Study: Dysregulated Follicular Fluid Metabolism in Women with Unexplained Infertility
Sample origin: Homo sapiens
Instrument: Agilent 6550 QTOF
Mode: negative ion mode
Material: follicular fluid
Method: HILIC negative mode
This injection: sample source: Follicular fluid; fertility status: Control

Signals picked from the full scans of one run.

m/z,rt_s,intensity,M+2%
314.8771,772,7.0e2,-
257.0669,772,4.4e2,-
268.0723,772,4.0e2,-
256.9902,773,6.5e2,-
261.0883,773,5.1e2,-
179.0365,773,3.1e2,-
247.0265,774,9.0e2,-
253.2165,774,3.9e2,-
285.2072,774,3.6e2,-
191.0176,776,4.9e2,-
508.5603,776,3.5e2,-
415.3209,776,3.4e2,-
194.9465,777,7.0e2,-
258.8195,777,5.2e2,-
419.0785,780,6.2e2,-
249.0405,780,3.8e2,-
252.9981,782,5.7e2,-
176.0437,782,4.7e2,-
123.0069,783,5.5e2,-
560.3291,783,4.3e2,-
190.0144,784,9.1e2,-
157.8621,784,7.2e2,-
176.0072,784,3.7e2,-
559.3346,784,2.6e2,-
254.0446,785,8.2e2,-
153.0192,785,4.7e2,-
313.2377,788,5.2e2,-
217.8105,788,3.9e2,-
362.0518,788,3.8e2,-
108.0223,788,3.7e2,-
325.1844,788,3.4e2,-
138.8599,789,5.1e2,-
223.0200,789,3.6e2,-
255.2292,794,5.7e2,-
161.0440,794,5.6e2,-
217.8491,794,5.4e2,-
312.2203,794,4.2e2,-
176.9909,794,3.9e2,-
620.3316,794,3.4e2,-
558.3312,795,9.8e2,-
146.0236,795,8.2e2,-
234.9879,795,5.9e2,-
216.8092,795,3.9e2,-
317.0260,795,3.8e2,-
343.9971,795,3.3e2,-
291.0176,796,4.9e2,-
236.9025,796,4.8e2,-
481.3520,796,4.4e2,-
122.0232,796,4.2e2,-
310.8817,796,2.6e2,-
311.1696,797,7.6e2,-
570.3665,797,7.5e2,-
196.8938,797,7.1e2,-
166.8327,797,6.4e2,-
257.0696,797,4.9e2,-
234.9134,797,4.9e2,-
176.0406,797,4.4e2,-
525.2681,797,3.8e2,-
291.0230,798,4.2e2,-
233.0618,799,7.0e2,-
256.8226,799,4.5e2,-
285.0404,799,4.0e2,-
283.2638,800,7.9e2,-
178.8228,800,6.0e2,-
128.0347,800,5.2e2,-
163.8385,800,4.9e2,-
153.0551,800,4.3e2,-
327.0354,803,5.6e2,-
347.1036,803,4.2e2,-
100.0119,805,7.1e2,-
145.0616,805,5.8e2,-
253.2173,805,4.9e2,-
183.0279,805,3.9e2,-
346.0897,805,3.5e2,-
138.0209,805,3.2e2,-
233.0658,806,7.6e2,-
171.0194,806,7.6e2,-
234.0036,806,4.9e2,-
362.0492,806,4.0e2,-
222.8411,806,3.9e2,-
267.0168,807,8.2e2,-
156.8647,808,6.1e2,-
389.0780,808,6.0e2,-
129.0547,808,5.6e2,-
153.0203,808,5.4e2,-
218.8052,808,4.6e2,-
261.8128,809,3.1e2,-
419.0761,811,5.1e2,-
297.2425,815,4.5e2,-
267.1213,817,8.2e2,-
132.9941,817,7.7e2,-
509.3427,817,7.6e2,-
433.0623,817,6.8e2,-
128.0091,817,6.4e2,-
139.0031,817,4.2e2,-
130.0502,817,3.1e2,-
255.2322,818,7.8e2,-
256.8213,818,6.6e2,-
347.0971,818,3.7e2,-
163.8390,818,3.1e2,-
109.0269,819,5.9e2,-
152.9887,819,4.3e2,-
343.9954,819,3.9e2,-
216.8064,819,3.9e2,-
254.0474,820,7.5e2,-
252.9972,820,6.6e2,-
112.9849,820,5.9e2,-
124.0052,820,4.9e2,-
176.0436,821,8.5e2,-
311.1745,821,7.7e2,-
146.0413,821,3.8e2,-
223.1339,822,5.4e2,-
157.9303,822,3.4e2,-
254.0423,823,6.6e2,-
635.0524,823,3.6e2,-
280.2360,823,3.3e2,-
202.0701,826,6.5e2,-
230.0664,826,6.1e2,-
253.8264,826,4.1e2,-
218.8077,828,6.5e2,-
178.8201,828,5.8e2,-
250.9957,828,3.0e2,-
123.0075,829,6.4e2,-
127.0022,830,6.9e2,-
347.2586,830,5.8e2,-
291.0199,830,4.9e2,-
161.8417,830,4.6e2,-
217.8089,831,5.0e2,-
325.0554,831,4.4e2,-
188.0550,832,9.2e2,-
317.0991,832,5.3e2,-
342.0245,832,4.9e2,-
234.9904,834,7.5e2,-
258.8174,834,6.1e2,-
171.0667,834,4.1e2,-
373.8993,834,4.1e2,-
419.0786,834,4.0e2,-
465.2497,834,3.8e2,-
567.2804,834,2.7e2,-
205.0349,835,9.3e2,-
200.8044,835,6.8e2,-
292.1181,835,6.2e2,-
178.8836,835,4.5e2,-
253.0501,835,2.9e2,-
220.8078,838,6.0e2,-
238.0510,838,4.7e2,-
128.0347,838,4.5e2,-
216.0879,838,4.4e2,-
176.9341,838,3.4e2,-
190.0342,839,5.6e2,-
234.0046,839,5.3e2,-
433.0671,841,9.8e2,-
153.0548,841,6.2e2,-
146.0221,841,5.5e2,-
203.7988,841,4.9e2,-
257.0703,841,4.5e2,-
196.0273,841,2.7e2,-
113.0233,842,9.2e2,-
230.0673,842,5.3e2,-
436.0837,842,2.9e2,-
216.8085,843,5.0e2,-
353.0871,843,3.8e2,-
312.8811,844,8.3e2,-
176.0128,844,5.6e2,-
161.0450,844,3.8e2,-
249.0351,845,5.0e2,-
126.0240,845,4.8e2,-
222.8422,845,4.8e2,-
158.8192,845,3.0e2,-
310.8804,845,2.8e2,-
194.9453,846,5.6e2,-
297.1527,846,5.4e2,-
216.0579,846,4.5e2,-
313.0335,846,3.8e2,-
312.8831,847,6.4e2,-
178.8254,847,5.3e2,-
176.9379,847,5.1e2,-
124.0047,847,3.8e2,-
183.0282,847,3.8e2,-
252.9987,850,6.3e2,-
122.0237,850,5.6e2,-
373.9031,850,5.5e2,-
311.8839,850,3.0e2,-
508.5547,852,4.4e2,-
267.1245,853,5.4e2,-
253.0493,853,3.5e2,-
153.0184,855,5.2e2,-
373.8991,858,5.0e2,-
234.9135,859,6.1e2,-
171.0660,859,3.8e2,-
280.2362,859,2.8e2,-
187.9374,861,7.4e2,-
508.0538,861,7.2e2,-
138.8600,861,3.9e2,-
342.0255,861,3.4e2,-
337.9245,861,3.3e2,-
146.0456,862,7.5e2,-
389.0775,862,5.6e2,-
301.0403,862,4.2e2,-
374.0844,864,8.7e2,-
170.9958,864,4.8e2,-
178.8838,864,4.2e2,-
291.0291,864,4.0e2,-
156.8650,865,4.9e2,-
347.2222,865,3.6e2,-
158.8434,868,7.7e2,-
110.9746,868,7.0e2,-
234.9852,868,6.7e2,-
109.0284,868,5.3e2,-
205.0305,868,4.4e2,-
126.9037,868,4.0e2,-
175.8241,870,7.2e2,-
371.9047,870,6.3e2,-
347.2586,870,4.6e2,-
317.0272,870,4.0e2,-
208.0591,870,3.6e2,-
154.9449,873,2.7e2,-
508.3415,874,6.8e2,-
313.0322,874,3.1e2,-
253.8239,876,5.9e2,-
163.8396,876,3.8e2,-
187.9406,877,9.1e2,-
346.0900,877,5.8e2,-
317.0992,877,5.2e2,-
285.0391,877,3.7e2,-
256.8195,879,7.3e2,-
261.8118,879,5.4e2,-
153.0553,879,5.4e2,-
216.8091,879,5.3e2,-
508.5588,879,4.0e2,-
338.8911,879,3.8e2,-
391.0937,879,3.5e2,-
123.0082,881,5.6e2,-
234.0044,881,4.9e2,-
216.0572,881,4.3e2,-
362.0497,881,3.9e2,-
176.0422,884,6.9e2,-
164.0077,884,3.0e2,-
146.0249,885,7.6e2,-
257.0695,885,5.1e2,-
171.0667,885,4.6e2,-
249.0598,885,3.9e2,-
177.9048,885,3.5e2,-
188.0540,887,9.0e2,-
200.8052,887,6.1e2,-
135.8946,887,5.3e2,-
186.0777,887,5.3e2,-
124.0051,887,4.7e2,-
171.0605,887,3.9e2,-
150.0207,887,3.0e2,-
234.9883,888,7.9e2,-
194.0455,888,4.1e2,-
122.0244,888,3.8e2,-
138.8595,888,3.6e2,-
152.9919,889,4.9e2,-
220.8094,890,7.7e2,-
122.9753,890,4.0e2,-
143.0273,890,3.8e2,-
100.9258,891,3.7e2,-
196.8936,892,7.9e2,-
157.0124,892,4.8e2,-
256.2360,892,4.7e2,-
195.0347,892,3.5e2,-
205.0342,897,6.4e2,-
222.8407,897,6.1e2,-
342.0260,897,4.6e2,-
258.8163,898,6.0e2,-
257.0731,898,4.7e2,-
212.0219,899,9.1e2,-
371.9049,900,8.5e2,-
258.8179,900,8.0e2,-
279.2317,900,6.6e2,-
171.0177,900,5.9e2,-
177.9022,900,5.5e2,-
161.8423,900,4.8e2,-
201.8337,900,4.8e2,-
128.0354,900,4.0e2,-
193.0528,900,3.7e2,-
347.1000,901,6.5e2,-
171.0663,901,6.0e2,-
163.0229,901,5.8e2,-
194.9466,901,4.9e2,-
337.9283,901,4.0e2,-
419.0800,902,5.0e2,-
217.8143,902,3.9e2,-
112.9849,903,4.5e2,-
232.9278,903,3.9e2,-
222.8078,903,3.9e2,-
110.0246,903,3.3e2,-
194.0462,904,4.5e2,-
449.0621,904,4.0e2,-
143.0241,904,2.9e2,-
135.9712,910,4.0e2,-
346.0887,911,6.0e2,-
156.8596,911,4.3e2,-
419.0773,911,4.2e2,-
365.2694,911,4.2e2,-
218.8034,911,4.0e2,-
375.8994,911,4.0e2,-
391.0922,911,3.6e2,-
190.9947,913,7.7e2,-
317.0282,913,6.3e2,-
178.8238,913,6.2e2,-
179.0526,913,3.3e2,-
234.9905,914,7.3e2,-
152.9861,914,5.2e2,-
129.0553,914,3.1e2,-
540.3273,914,2.8e2,-
135.8946,915,7.7e2,-
134.0252,915,6.8e2,-
635.0571,915,6.1e2,-
127.0025,915,5.5e2,-
153.0197,915,5.4e2,-
157.8613,916,9.5e2,-
166.8325,916,5.0e2,-
130.0504,916,4.8e2,-
374.0815,916,4.8e2,-
203.7995,916,4.2e2,-
627.3750,916,3.1e2,-
137.0230,918,6.2e2,-
195.9978,921,4.5e2,-
343.9949,921,3.6e2,-
151.8735,921,3.6e2,-
312.8811,922,8.1e2,-
217.8092,922,5.0e2,-
261.8101,924,5.9e2,-
200.8028,924,4.5e2,-
309.1731,924,2.9e2,-
181.0145,925,6.0e2,-
230.0650,925,4.1e2,-
115.0027,927,7.7e2,-
126.0198,927,4.7e2,-
167.0025,927,3.7e2,-
193.0537,927,3.6e2,-
509.2744,930,9.4e2,-
234.9891,930,7.5e2,-
176.0365,930,6.5e2,-
297.1531,930,5.8e2,-
232.9247,930,4.9e2,-
238.0515,930,3.7e2,-
260.8161,930,3.5e2,-
126.9016,930,2.9e2,-
337.9246,933,5.5e2,-
208.9339,933,4.8e2,-
193.0333,934,6.0e2,-
254.0437,934,5.7e2,-
172.9576,934,4.7e2,-
291.0250,934,4.7e2,-
154.8673,935,9.3e2,-
374.0871,935,7.1e2,-
130.0512,935,5.6e2,-
156.8648,935,5.5e2,-
353.0882,935,3.6e2,-
325.1841,936,5.1e2,-
347.1037,936,4.4e2,-
178.8850,936,3.3e2,-
218.8083,937,6.9e2,-
203.7993,937,6.2e2,-
100.0110,937,4.7e2,-
177.9053,937,2.7e2,-
283.2633,939,7.8e2,-
138.0198,939,5.5e2,-
213.0023,939,4.3e2,-
419.0814,939,4.1e2,-
146.0452,939,4.0e2,-
145.0124,939,3.3e2,-
123.0075,942,8.2e2,-
205.0344,942,7.3e2,-
134.0214,942,5.1e2,-
112.9858,942,5.0e2,-
251.0400,942,3.9e2,-
190.0156,943,7.4e2,-
151.0096,943,4.3e2,-
233.0643,945,7.7e2,-
132.9001,945,5.1e2,-
274.0524,945,3.8e2,-
171.0161,946,7.7e2,-
124.0063,946,5.2e2,-
178.8268,946,4.7e2,-
163.8387,947,3.9e2,-
165.0180,948,6.0e2,-
317.0244,948,5.5e2,-
185.0060,948,4.4e2,-
177.9017,949,5.2e2,-
208.9316,949,5.1e2,-
153.0185,949,4.4e2,-
151.8733,949,4.2e2,-
653.2711,949,3.2e2,-
103.0021,949,3.0e2,-
128.0099,951,8.5e2,-
242.9875,951,6.2e2,-
109.0295,951,6.2e2,-
108.0216,951,5.2e2,-
178.0202,951,4.8e2,-
122.0248,951,4.5e2,-
234.9140,951,4.1e2,-
234.0033,951,3.5e2,-
260.8173,951,3.2e2,-
181.0098,954,7.3e2,-
190.0336,954,4.6e2,-
